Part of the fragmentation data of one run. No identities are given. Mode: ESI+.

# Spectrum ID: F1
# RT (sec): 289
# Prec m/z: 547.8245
Mass	norm. int.
86.0772	0.13
120.0665	0.13
155.0652	0.08
169.0876	0.07
173.1160	0.22
201.1115	0.12
211.1383	0.08
227.1228	0.07
229.1084	0.10
229.1451	1.00
229.1938	0.08
230.1481	0.11
234.1146	0.09
241.0766	0.09
241.1835	0.11
268.1641	0.07
269.1820	0.08
308.1914	0.07
309.1449	0.07
326.2005	0.09
375.7814	0.09
411.2133	0.09
435.2576	0.07
443.8096	0.07
468.2379	0.09
486.2525	0.09
496.3228	0.09
525.2950	0.13

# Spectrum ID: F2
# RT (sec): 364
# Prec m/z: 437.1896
Mass	norm. int.
119.0674	0.04
125.0748	0.03
125.9881	0.03
133.9980	0.03
135.0611	0.04
140.0486	0.04
168.9700	0.04
194.0852	0.04
243.0904	0.03
244.9255	0.03
259.0909	0.04
260.0838	0.04
263.0644	0.04
276.2487	0.03
303.1153	0.06
304.1186	0.03
332.9454	0.03
345.0418	0.03
351.9370	0.03
357.2188	0.03
382.9488	0.04
391.8816	0.04
395.0006	0.03
402.7386	0.03
409.7745	0.03
433.7864	0.04
435.2416	0.03
437.1896	1.00

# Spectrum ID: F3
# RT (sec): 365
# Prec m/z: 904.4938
Mass	norm. int.
104.1093	0.12
129.0888	0.11
150.0875	0.12
172.1140	0.08
197.1187	0.07
270.1012	0.10
285.2353	0.08
355.9762	0.09
357.0084	0.09
359.2091	0.08
371.2061	0.07
384.2102	0.08
394.4872	0.13
400.7065	0.10
431.2168	0.13
433.9313	0.11
437.1862	0.21
437.2546	0.12
472.2559	0.12
487.2732	0.08
489.2469	0.08
490.2874	1.00
491.2887	0.25
492.2798	0.10
592.8223	0.08
619.3312	0.09
765.2066	0.09
791.5162	0.09

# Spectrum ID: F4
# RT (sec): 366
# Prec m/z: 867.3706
Mass	norm. int.
110.0881	0.02
113.9769	0.02
120.0652	0.02
155.1072	0.02
159.0841	0.04
178.2155	0.02
229.1073	0.02
231.1097	0.02
242.8297	0.02
244.0846	0.02
249.1372	0.02
259.1131	0.03
296.8367	0.02
335.1616	0.02
390.1517	0.02
416.1246	0.03
437.1945	0.06
452.2668	0.02
453.1649	1.00
453.2505	0.02
454.1644	0.27
455.1642	0.17
456.1581	0.06
472.9297	0.02
519.3437	0.02
538.2776	0.02
597.9878	0.02
704.9991	0.02

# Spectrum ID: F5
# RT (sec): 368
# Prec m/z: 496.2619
Mass	norm. int.
82.0443	0.14
95.0661	0.12
95.9148	0.11
97.0808	0.12
107.0819	0.13
135.0992	0.24
136.1073	0.16
141.1139	0.13
150.1166	0.11
151.1292	0.12
158.0776	0.12
160.9955	0.10
177.1289	0.11
180.8900	0.10
180.9649	0.12
237.2088	0.23
241.0459	0.10
244.9003	0.11
278.2433	0.19
311.2489	0.83
312.2561	0.36
324.2425	0.13
325.2599	0.10
331.1483	0.10
383.2401	0.10
437.1875	1.00
438.1863	0.27
489.0383	0.10

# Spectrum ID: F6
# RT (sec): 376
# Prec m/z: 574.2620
Mass	norm. int.
63.0188	0.12
104.0911	0.11
121.0826	0.12
129.0843	0.15
134.9918	0.14
144.0625	0.19
146.9675	0.58
147.9736	0.14
164.9115	0.16
164.9844	0.13
195.1030	0.12
206.0517	0.12
227.1676	0.12
241.1661	0.13
301.1992	0.15
311.2519	0.24
312.2522	0.16
314.9955	0.14
337.1081	0.13
360.1667	0.18
434.7765	0.14
435.1703	0.11
457.2256	1.00
458.2362	0.26
476.2256	0.12
516.3064	0.26
517.3074	0.19
571.4174	0.11

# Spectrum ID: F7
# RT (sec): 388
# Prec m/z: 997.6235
Mass	norm. int.
104.0900	0.04
165.8165	0.05
183.2212	0.05
184.0609	0.44
185.0636	0.04
258.0966	0.04
313.2725	0.04
337.2668	0.09
338.2661	0.06
430.7237	0.04
446.1283	0.06
474.7647	0.04
478.2813	0.10
481.2362	0.05
482.3162	0.10
483.2422	0.05
502.3273	0.12
507.2609	0.05
520.3376	1.00
521.3401	0.41
521.4118	0.05
522.2675	0.05
522.3438	0.12
523.3746	0.05
542.3154	0.12
566.3089	0.08
636.2456	0.04
728.8818	0.04

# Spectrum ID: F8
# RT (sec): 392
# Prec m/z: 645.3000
Mass	norm. int.
89.8659	0.15
95.0698	0.38
97.0516	0.13
99.0935	0.17
120.9515	0.15
121.0859	0.16
125.0393	0.16
135.0981	0.16
177.1530	0.17
184.0727	0.13
185.1126	0.13
185.1586	0.14
261.0242	0.12
271.1479	0.14
283.0121	1.00
301.1234	0.13
364.2846	0.22
365.3276	0.16
387.2794	0.15
432.1651	0.13
437.7621	0.16
483.2418	0.15
520.3456	0.13
522.2977	0.12
542.3328	0.19
585.1421	0.13
590.3277	0.14
641.3810	0.14

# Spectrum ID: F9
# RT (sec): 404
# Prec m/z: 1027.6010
Mass	norm. int.
104.0930	0.14
184.0625	0.37
208.0225	0.12
290.9475	0.14
339.2844	0.50
339.3425	0.20
340.2854	0.12
341.1310	0.13
363.2840	0.36
364.2874	0.22
454.2925	0.18
473.2106	0.12
496.3379	0.66
497.3382	0.17
502.2841	0.76
503.2867	0.14
504.3025	1.00
505.3069	0.44
505.3588	0.21
506.2921	0.15
506.3427	0.15
509.3476	0.16
518.3189	0.47
524.2851	0.13
526.2546	0.12
546.2749	0.58
547.2863	0.14
568.2729	0.13

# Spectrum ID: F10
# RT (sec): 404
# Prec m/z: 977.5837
Mass	norm. int.
104.0892	0.07
157.8127	0.06
175.9113	0.07
184.0639	0.16
185.0610	0.08
308.1561	0.06
313.2703	0.23
339.2839	0.17
410.2008	0.06
436.2771	0.09
447.3296	0.06
454.2885	0.22
455.2351	0.07
478.3241	0.08
496.3371	1.00
497.3379	0.22
502.2858	0.09
518.3218	0.15
519.3231	0.08
520.3306	0.06
522.2742	0.06
524.2905	0.08
528.2654	0.06
546.4253	0.06
568.2596	0.06
568.3446	0.07
650.2155	0.07
921.7310	0.06

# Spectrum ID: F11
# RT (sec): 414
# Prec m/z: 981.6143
Mass	norm. int.
104.0896	0.14
145.9875	0.03
155.0553	0.03
184.0630	0.07
268.8611	0.03
330.4110	0.03
441.2434	0.04
482.3555	0.05
483.3594	0.05
485.2632	0.07
486.2602	0.05
487.2599	0.03
502.2874	0.09
503.2924	0.03
504.3388	0.13
522.3547	0.19
523.3500	0.04
524.2744	0.05
525.2682	0.03
544.3353	1.00
545.3370	0.31
546.2791	0.09
546.3419	0.09
547.3479	0.04
547.6455	0.03
548.2722	0.04
568.2576	0.03
977.6769	0.03

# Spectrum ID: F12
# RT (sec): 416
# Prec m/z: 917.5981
Mass	norm. int.
86.0803	0.05
104.0893	0.24
112.9329	0.05
198.0437	0.06
199.1727	0.06
224.1484	0.05
242.1365	0.05
256.7985	0.05
288.9540	0.07
331.9921	0.07
338.8806	0.05
339.2835	0.12
340.2936	0.09
383.1822	0.06
399.3388	0.05
417.4236	0.05
438.2925	0.24
462.2925	0.15
480.3049	0.26
482.3574	1.00
483.3588	0.35
504.3362	0.08
522.3523	0.08
544.3388	0.13
561.3076	0.06
567.3901	0.05
594.4836	0.06
624.3329	0.07

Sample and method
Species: Homo sapiens
Acquired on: maXis
Study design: Cross-sectional and some longitudinal sputum samples from adult patients were profiled by untargeted LC-MS/MS to relate sputum metabolome to disease severity and microbiome. Samples were extracted with ethyl acetate/methanol and with ethanol.
Preparation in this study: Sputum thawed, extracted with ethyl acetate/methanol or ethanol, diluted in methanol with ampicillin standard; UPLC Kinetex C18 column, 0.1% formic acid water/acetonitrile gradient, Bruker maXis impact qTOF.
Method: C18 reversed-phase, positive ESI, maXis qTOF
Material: sputum
Dataset: Cross Sectional CF Sputum Samples
Tags: cystic fibrosis, sputum
